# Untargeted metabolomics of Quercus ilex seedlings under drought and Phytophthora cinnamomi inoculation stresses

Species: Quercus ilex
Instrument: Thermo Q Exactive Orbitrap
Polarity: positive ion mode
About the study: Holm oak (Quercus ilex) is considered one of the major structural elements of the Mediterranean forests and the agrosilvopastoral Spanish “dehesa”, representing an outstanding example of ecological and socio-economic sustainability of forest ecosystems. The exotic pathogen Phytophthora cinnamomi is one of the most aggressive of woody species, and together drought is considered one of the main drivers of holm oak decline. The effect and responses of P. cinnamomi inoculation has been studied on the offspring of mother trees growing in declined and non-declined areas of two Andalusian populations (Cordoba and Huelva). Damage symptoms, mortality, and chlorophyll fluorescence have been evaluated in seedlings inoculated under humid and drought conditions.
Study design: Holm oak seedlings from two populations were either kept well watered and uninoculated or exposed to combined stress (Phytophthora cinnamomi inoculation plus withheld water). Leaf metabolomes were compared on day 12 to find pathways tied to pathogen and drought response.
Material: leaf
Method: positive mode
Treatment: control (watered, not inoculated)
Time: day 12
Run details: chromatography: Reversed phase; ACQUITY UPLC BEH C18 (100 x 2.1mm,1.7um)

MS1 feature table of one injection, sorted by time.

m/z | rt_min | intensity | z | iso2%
353.157 | 5.18 | 7.9e6 | 1 | -
151.111 | 5.18 | 6.8e6 | - | -
109.101 | 5.18 | 6.3e6 | 1 | -
163.075 | 5.18 | 5.3e6 | 1 | -
355.172 | 5.18 | 3.0e6 | 1 | -
131.049 | 5.18 | 2.7e6 | - | -
109.065 | 5.18 | 2.7e6 | - | -
387.141 | 5.18 | 2.4e6 | 1 | -
383.131 | 5.18 | 2.0e6 | - | -
128.107 | 5.18 | 1.3e6 | - | -
387.116 | 5.18 | 1.1e6 | - | -
517.188 | 5.18 | 1.1e6 | - | -
193.159 | 5.19 | 9.2e6 | 1 | -
413.214 | 5.19 | 8.7e6 | 1 | -
437.141 | 5.19 | 5.3e6 | 1 | -
175.148 | 5.19 | 4.6e6 | 1 | -
147.044 | 5.19 | 3.6e6 | - | -
304.129 | 5.19 | 2.4e6 | - | -
408.259 | 5.19 | 2.1e6 | - | -
225.109 | 5.19 | 1.8e6 | - | -
529.188 | 5.19 | 1.8e6 | - | -
149.132 | 5.19 | 1.5e6 | - | -
315.071 | 5.21 | 8.7e6 | - | -
273.075 | 5.21 | 7.5e6 | 1 | -
307.128 | 5.21 | 6.6e6 | 1 | -
531.146 | 5.21 | 4.7e6 | - | -
526.191 | 5.21 | 3.4e6 | - | -
153.018 | 5.21 | 2.9e6 | - | -
607.235 | 5.21 | 2.7e6 | - | -
406.243 | 5.21 | 2.6e6 | - | -
457.204 | 5.21 | 2.5e6 | 1 | -
457.110 | 5.21 | 1.2e6 | - | -
242.175 | 5.22 | 7.9e6 | - | -
417.173 | 5.22 | 4.4e6 | - | -
251.161 | 5.22 | 1.9e6 | - | -
229.179 | 5.22 | 1.9e6 | - | -
412.217 | 5.22 | 1.7e6 | - | -
445.110 | 5.22 | 1.3e6 | - | -
283.081 | 5.22 | 1.1e6 | - | -
423.126 | 5.23 | 3.1e6 | - | -
223.130 | 5.23 | 1.5e6 | - | -
269.138 | 5.23 | 1.1e6 | - | -
483.147 | 5.25 | 8.3e6 | 1 | -
570.254 | 5.25 | 6.5e6 | - | -
251.127 | 5.25 | 4.0e6 | 1 | -
541.188 | 5.25 | 3.1e6 | 1 | -
202.144 | 5.25 | 2.9e6 | - | -
447.222 | 5.25 | 2.1e6 | - | -
482.259 | 5.25 | 2.1e6 | - | -
445.265 | 5.25 | 1.9e6 | - | -
475.178 | 5.25 | 1.9e6 | - | -
211.096 | 5.25 | 1.7e6 | - | -
623.230 | 5.25 | 1.3e6 | - | -
224.125 | 5.25 | 1.2e6 | - | -
169.122 | 5.26 | 9.3e6 | 1 | -
371.167 | 5.26 | 5.2e6 | 1 | -
197.081 | 5.26 | 4.1e6 | - | -
465.232 | 5.26 | 3.5e6 | 1 | -
355.172 | 5.26 | 3.5e6 | - | -
348.201 | 5.26 | 3.2e6 | - | -
545.199 | 5.26 | 2.6e6 | 1 | -
540.243 | 5.26 | 2.5e6 | - | -
639.095 | 5.26 | 2.4e6 | 1 | -
447.147 | 5.26 | 1.9e6 | - | -
396.107 | 5.26 | 1.2e6 | - | -
389.216 | 5.28 | 6.0e6 | 1 | -
489.157 | 5.28 | 4.5e6 | - | -
317.138 | 5.28 | 2.7e6 | 1 | -
182.190 | 5.28 | 2.7e6 | - | -
171.138 | 5.28 | 2.7e6 | - | -
501.193 | 5.28 | 2.3e6 | 1 | -
589.225 | 5.28 | 2.3e6 | - | -
505.204 | 5.28 | 2.2e6 | - | -
375.162 | 5.28 | 2.1e6 | - | -
461.162 | 5.28 | 1.7e6 | - | -
584.269 | 5.28 | 1.7e6 | - | -
374.253 | 5.28 | 1.4e6 | - | -
227.164 | 5.29 | 8.4e6 | 1 | -
463.178 | 5.29 | 7.5e6 | 1 | -
211.130 | 5.29 | 5.7e6 | - | -
409.183 | 5.29 | 5.4e6 | - | -
347.148 | 5.29 | 3.9e6 | - | -
581.220 | 5.29 | 1.7e6 | - | -
489.230 | 5.30 | 3.9e6 | - | -
487.178 | 5.30 | 2.9e6 | 1 | -
275.091 | 5.30 | 2.7e6 | - | -
223.094 | 5.30 | 2.2e6 | - | -
583.214 | 5.30 | 1.7e6 | 1 | -
571.199 | 5.30 | 1.6e6 | - | -
465.136 | 5.30 | 1.6e6 | - | -
484.275 | 5.30 | 1.2e6 | - | -
179.106 | 5.32 | 7.2e6 | - | -
214.143 | 5.32 | 1.9e6 | - | -
393.227 | 5.32 | 1.2e6 | - | -
235.073 | 5.32 | 1.1e6 | - | -
406.149 | 5.33 | 9.1e6 | - | -
357.188 | 5.33 | 6.2e6 | 1 | -
473.178 | 5.33 | 5.5e6 | - | -
317.195 | 5.33 | 3.8e6 | 1 | -
451.195 | 5.33 | 3.6e6 | - | -
